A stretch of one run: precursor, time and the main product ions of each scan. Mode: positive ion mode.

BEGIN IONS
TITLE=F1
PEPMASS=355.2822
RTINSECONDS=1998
51.9455 3
65.0369 2
73.0482 5
165.0663 19
166.0771 10
168.8710 16
181.0632 2
184.8553 4
186.9044 4
229.0318 4
243.0543 11
250.9685 22
254.8642 9
266.9897 17
267.0073 14
272.8817 2
309.2294 2
355.2791 100
END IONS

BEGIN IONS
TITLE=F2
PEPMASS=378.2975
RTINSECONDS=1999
185.0749 4
332.2913 84
378.2934 100
END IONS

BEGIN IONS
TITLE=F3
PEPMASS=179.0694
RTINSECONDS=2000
59.9331 9
65.0362 52
67.0571 5
77.0418 56
78.0421 5
79.0585 60
81.0712 11
89.0431 52
90.0446 6
91.0567 23
96.0071 6
96.8980 66
105.0646 25
133.0702 88
135.0125 50
135.0863 43
136.0234 100
END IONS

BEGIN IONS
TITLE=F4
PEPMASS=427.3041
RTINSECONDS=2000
57.0723 3
95.0835 6
185.1133 5
427.3077 100
END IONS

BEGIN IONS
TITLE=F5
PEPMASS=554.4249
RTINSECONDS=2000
89.0606 8
133.0894 7
207.0377 13
255.2231 49
255.2388 100
255.2607 7
256.2673 7
355.0740 12
472.1229 13
537.3787 14
537.4114 5
554.4316 56
END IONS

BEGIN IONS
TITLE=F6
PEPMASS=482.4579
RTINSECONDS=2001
89.0610 14
133.0852 13
177.1120 17
195.1199 4
200.1993 5
221.1413 2
227.2010 3
228.2342 8
239.1523 4
253.2083 2
256.2588 9
256.2741 2
281.2611 4
283.1746 50
309.2794 8
437.3766 2
465.3837 7
482.4539 100
END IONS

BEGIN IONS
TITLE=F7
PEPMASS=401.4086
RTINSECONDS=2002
97.0957 6
135.1086 5
156.1379 8
212.1921 13
223.2033 3
275.2693 11
293.2859 32
303.3018 19
310.3113 100
310.3299 32
321.3187 16
338.3335 46
338.3661 8
356.1239 16
END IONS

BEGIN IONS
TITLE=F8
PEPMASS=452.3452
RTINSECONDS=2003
57.0690 5
149.0226 100
239.1576 38
416.3335 37
END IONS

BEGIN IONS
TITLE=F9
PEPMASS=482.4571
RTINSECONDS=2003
89.0621 19
133.0878 17
177.1101 14
195.1145 5
200.2041 7
228.2289 4
256.2579 15
283.1720 100
283.1867 40
309.2708 7
384.3139 8
465.3468 14
465.3803 35
482.4626 81
END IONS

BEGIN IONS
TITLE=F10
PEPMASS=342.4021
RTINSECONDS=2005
60.0847 10
71.0868 1
80.9499 2
166.0714 25
301.1358 14
342.4072 100
END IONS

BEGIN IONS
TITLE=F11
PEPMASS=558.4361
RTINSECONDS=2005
88.0821 2
256.2647 47
558.4379 100
END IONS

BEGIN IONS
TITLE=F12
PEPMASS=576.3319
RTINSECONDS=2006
119.0869 77
129.0549 8
133.0653 21
263.1193 32
263.1380 10
397.1967 7
397.2206 15
411.1768 5
413.2714 10
531.2802 100
END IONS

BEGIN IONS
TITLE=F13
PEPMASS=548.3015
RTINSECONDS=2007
83.0501 8
119.0849 100
133.0648 59
135.0846 16
151.0761 11
193.0147 23
263.1319 4
305.1267 8
305.1452 8
305.1575 12
306.1353 12
306.1654 8
531.2573 57
531.2863 96
END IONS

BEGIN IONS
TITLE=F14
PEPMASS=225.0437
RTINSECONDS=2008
55.0548 4
77.0390 9
91.0559 6
95.0849 5
106.0622 5
120.9949 7
135.0030 3
138.9593 7
162.9497 4
164.9655 15
166.0507 7
166.9839 9
167.0688 10
177.9735 11
182.0839 10
192.9974 90
207.0868 5
209.0282 100
END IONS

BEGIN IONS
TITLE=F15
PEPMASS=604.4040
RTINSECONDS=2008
83.0895 7
95.0877 5
157.0823 16
213.1085 30
359.1812 5
441.3136 100
441.3430 11
END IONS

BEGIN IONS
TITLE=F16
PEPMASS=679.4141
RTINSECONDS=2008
115.0830 1
493.3413 5
679.4148 100
END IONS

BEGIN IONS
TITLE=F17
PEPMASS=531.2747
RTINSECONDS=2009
119.0859 100
133.0633 20
235.1558 5
243.0977 5
411.1695 6
485.1260 4
531.2825 39
END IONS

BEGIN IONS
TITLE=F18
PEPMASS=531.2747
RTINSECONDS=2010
91.0524 4
119.0866 100
133.0682 31
END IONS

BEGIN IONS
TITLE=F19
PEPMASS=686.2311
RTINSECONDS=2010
73.0482 26
147.0648 14
207.0291 21
266.9910 16
268.0052 23
281.0489 20
341.0160 67
342.0177 46
343.0150 73
355.0722 29
356.0641 17
357.0554 23
357.0753 36
402.9535 24
429.0870 57
430.0844 37
431.0661 23
431.0890 100
END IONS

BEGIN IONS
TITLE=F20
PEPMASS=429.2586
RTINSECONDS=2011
57.0722 5
303.3113 4
317.1396 9
321.3311 17
338.3257 45
338.3519 50
371.1776 18
411.2383 5
429.2593 100
END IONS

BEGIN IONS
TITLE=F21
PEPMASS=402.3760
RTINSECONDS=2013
57.0744 6
150.1162 6
276.2772 51
283.2467 17
283.2682 39
294.2746 22
310.3106 23
311.3155 100
END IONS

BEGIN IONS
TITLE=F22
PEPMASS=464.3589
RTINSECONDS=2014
57.0771 3
171.1368 100
END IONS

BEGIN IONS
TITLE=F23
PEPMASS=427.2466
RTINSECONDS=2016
301.1501 100
END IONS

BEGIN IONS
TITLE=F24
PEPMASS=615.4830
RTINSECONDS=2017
57.0739 40
223.0893 20
269.0101 86
270.9928 87
357.0751 100
360.0575 100
END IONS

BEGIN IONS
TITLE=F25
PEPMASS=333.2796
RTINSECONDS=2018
58.0676 33
65.0398 21
71.0886 29
80.9760 15
85.0641 24
91.0514 25
93.0680 8
98.9849 26
121.0996 19
121.1048 28
131.0903 39
201.0455 49
240.2658 53
241.2731 100
241.2867 40
END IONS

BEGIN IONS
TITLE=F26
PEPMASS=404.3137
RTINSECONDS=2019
129.0190 38
139.0010 20
140.0086 5
149.0221 10
185.0836 29
185.0894 12
186.0882 6
240.0843 13
296.0850 22
358.2962 16
358.3033 25
358.3157 100
386.0901 25
END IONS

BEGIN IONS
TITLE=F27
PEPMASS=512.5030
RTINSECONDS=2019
80.9499 3
89.0600 3
133.0829 10
256.2610 23
283.2623 23
283.2808 5
327.2127 6
512.5021 100
END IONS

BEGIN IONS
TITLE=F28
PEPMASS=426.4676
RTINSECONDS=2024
72.9340 5
366.1972 20
426.4677 100
END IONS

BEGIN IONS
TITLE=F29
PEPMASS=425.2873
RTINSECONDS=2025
365.1873 9
425.2903 100
END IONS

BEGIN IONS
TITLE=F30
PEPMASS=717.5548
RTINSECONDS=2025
89.0587 5
89.0645 3
133.0885 9
221.1406 5
327.1793 5
503.3012 15
503.3235 2
504.2675 2
504.3117 16
504.3307 9
717.5583 100
END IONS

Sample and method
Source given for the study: vinegar
MS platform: Agilent 5977B,  TripleTOF5600
Material: commercial vinegar
Data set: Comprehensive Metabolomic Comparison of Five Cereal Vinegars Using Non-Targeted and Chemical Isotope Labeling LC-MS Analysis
